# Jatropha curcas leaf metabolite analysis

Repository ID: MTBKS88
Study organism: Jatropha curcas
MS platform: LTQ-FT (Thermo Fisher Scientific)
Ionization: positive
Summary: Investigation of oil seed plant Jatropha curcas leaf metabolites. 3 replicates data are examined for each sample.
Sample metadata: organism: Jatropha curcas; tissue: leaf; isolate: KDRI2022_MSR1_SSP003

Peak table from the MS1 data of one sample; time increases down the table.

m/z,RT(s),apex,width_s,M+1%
564.317,2442,2.4e4,11,34
551.283,2450,2.3e4,10,25
235.181,2452,8.8e4,8,-
583.309,2454,6.4e4,10,22
578.354,2454,3.5e4,10,35
552.330,2456,4.5e4,10,35
309.998,2456,4.0e4,12,-
380.032,2456,3.8e4,14,-
376.038,2464,1.2e5,16,24
235.181,2469,1.2e5,40,-
380.032,2469,4.6e4,26,-
235.181,2494,8.8e4,8,-
380.032,2505,3.1e4,8,-
309.998,2512,4.6e4,10,-
540.613,2512,2.5e4,343,-
235.181,2521,9.6e4,9,-
696.349,2525,2.6e4,8,72
358.165,2525,2.4e4,11,43
347.192,2525,2.3e4,11,52
694.402,2527,4.5e5,13,37
699.357,2527,4.2e5,13,35
677.375,2527,2.1e5,13,25
699.324,2527,1.1e5,13,24
694.370,2527,1.1e5,13,37
694.389,2527,8.1e4,13,45
659.364,2527,7.9e4,13,27
699.345,2527,7.3e4,13,31
353.269,2527,3.7e4,11,24
1375.725,2527,3.6e4,8,69
677.364,2527,3.2e4,15,-
761.328,2527,2.9e4,13,29
349.670,2527,2.7e4,13,-
1370.769,2527,2.6e4,8,72
376.038,2531,1.5e5,89,20
235.181,2531,1.1e5,38,-
309.998,2531,5.6e4,36,-
380.032,2531,3.7e4,36,-
593.276,2531,2.9e4,94,-
309.999,2548,4.3e4,8,-
789.471,2551,1.2e5,11,36
767.490,2551,1.1e5,9,51
767.523,2551,4.6e4,8,28
394.732,2551,2.7e4,6,43
767.504,2553,6.4e5,8,40
789.486,2553,3.5e5,9,38
767.464,2553,1.4e5,8,37
694.402,2553,1.1e5,9,36
235.181,2553,1.1e5,25,10
699.357,2553,1.0e5,9,31
789.444,2553,8.8e4,9,41
784.531,2553,7.2e4,8,30
308.001,2553,6.2e4,57,14
677.375,2553,4.8e4,6,17
380.032,2553,3.7e4,21,18
469.280,2553,3.6e4,6,29
487.290,2553,3.6e4,8,29
383.741,2553,3.1e4,8,36
403.229,2553,2.6e4,8,41
325.237,2553,2.4e4,8,-
1118.724,2553,2.3e4,173,-
509.273,2554,1.7e5,9,26
504.317,2554,1.6e5,9,29
235.181,2563,8.3e4,8,-
271.189,2567,7.7e4,8,24
271.183,2569,2.4e4,17,16
249.206,2569,2.3e4,19,-
271.188,2571,8.6e4,19,21
235.181,2571,6.2e4,8,-
235.181,2582,7.7e4,9,20
476.277,2589,3.5e4,9,25
235.181,2595,7.1e4,9,-
309.999,2602,4.0e4,11,13
235.181,2607,8.1e4,9,19
696.417,2611,2.4e4,12,27
701.373,2611,2.4e4,12,33
235.181,2620,7.8e4,9,18
376.038,2625,1.1e5,30,-
309.998,2625,4.4e4,35,13
235.178,2625,4.2e4,97,-
380.032,2625,2.6e4,21,23
235.181,2637,7.4e4,9,15
376.038,2641,9.2e4,21,-
506.333,2644,2.6e4,14,26
376.038,2664,8.3e4,45,20
235.181,2668,7.4e4,68,17
886.539,2670,3.4e4,14,43
235.181,2680,6.6e4,9,-
677.373,2682,2.5e4,11,27
532.348,2697,5.8e5,12,36
537.304,2697,3.4e5,14,41
1051.620,2697,2.0e5,10,62
497.311,2697,1.2e5,12,28
1046.664,2697,1.1e5,10,58
532.329,2697,8.2e4,12,30
515.322,2697,6.3e4,12,31
537.284,2697,5.7e4,12,34
1123.597,2697,5.1e4,21,73
1051.544,2697,2.6e4,8,62
1029.637,2697,2.5e4,10,61
376.038,2699,9.1e4,13,19
353.269,2699,9.1e4,8,-
235.181,2701,8.4e4,10,14
235.177,2701,4.4e4,48,-
376.038,2710,8.4e4,55,-
309.998,2710,4.4e4,84,-
478.293,2710,3.3e4,10,24
235.181,2716,6.6e4,8,-
537.304,2720,5.4e4,13,44
309.998,2725,3.4e4,29,14
293.211,2727,2.8e4,11,19
235.181,2734,7.7e4,21,18
235.181,2754,5.7e4,19,19
309.998,2759,3.3e4,19,14
309.999,2766,2.8e4,9,-
376.038,2768,5.6e4,9,-
235.181,2776,6.0e4,102,-
518.325,2779,3.5e4,26,-
235.181,2781,5.6e4,13,-
309.999,2781,2.7e4,9,16
376.038,2788,5.8e4,29,19
309.998,2790,2.9e4,6,-
347.220,2791,5.7e4,11,17
235.181,2798,5.0e4,9,-
308.001,2801,3.5e4,17,14
235.181,2813,4.8e4,10,13
309.999,2823,2.5e4,16,-
376.038,2827,4.6e4,17,-
376.038,2846,4.2e4,12,20
235.181,2854,3.9e4,10,-
643.254,2867,7.5e4,29,40
235.181,2867,4.4e4,9,17
621.272,2872,6.1e4,27,43
376.038,2890,4.2e4,31,19
235.181,2902,4.1e4,10,-
1125.686,2930,4.8e4,556,-
376.038,2930,4.0e4,26,20
309.998,2930,2.6e4,43,-
235.181,2938,3.6e4,10,2
309.999,2940,2.3e4,12,-
1123.680,2950,1.9e5,874,68
376.038,2950,4.2e4,13,-
1123.647,2952,3.0e4,346,-
376.038,2963,3.9e4,25,22
235.181,2975,4.5e4,28,-
308.001,2982,2.7e4,10,-
235.181,2998,3.6e4,14,3
308.001,3003,9.3e4,14,7
540.613,3003,3.1e4,12,67
609.272,3016,7.1e4,175,32
811.922,3016,2.6e4,172,-
609.281,3019,6.2e5,170,-
810.418,3019,2.1e5,172,90
304.641,3019,3.4e4,13,24
611.288,3019,3.3e4,178,-
829.391,3051,2.3e4,19,66
811.421,3111,8.5e4,172,-
810.373,3111,5.5e4,184,-
821.910,3111,2.4e4,170,20
810.401,3132,5.7e4,184,-
1101.699,3132,5.7e4,172,67
609.257,3134,9.1e4,184,39
610.276,3134,2.4e4,103,-
609.294,3137,3.3e4,139,30
821.409,3142,3.0e4,170,37
810.902,3150,5.1e4,178,-
810.874,3152,4.7e4,184,-
607.266,3152,3.4e4,36,10
610.285,3154,1.8e5,184,-
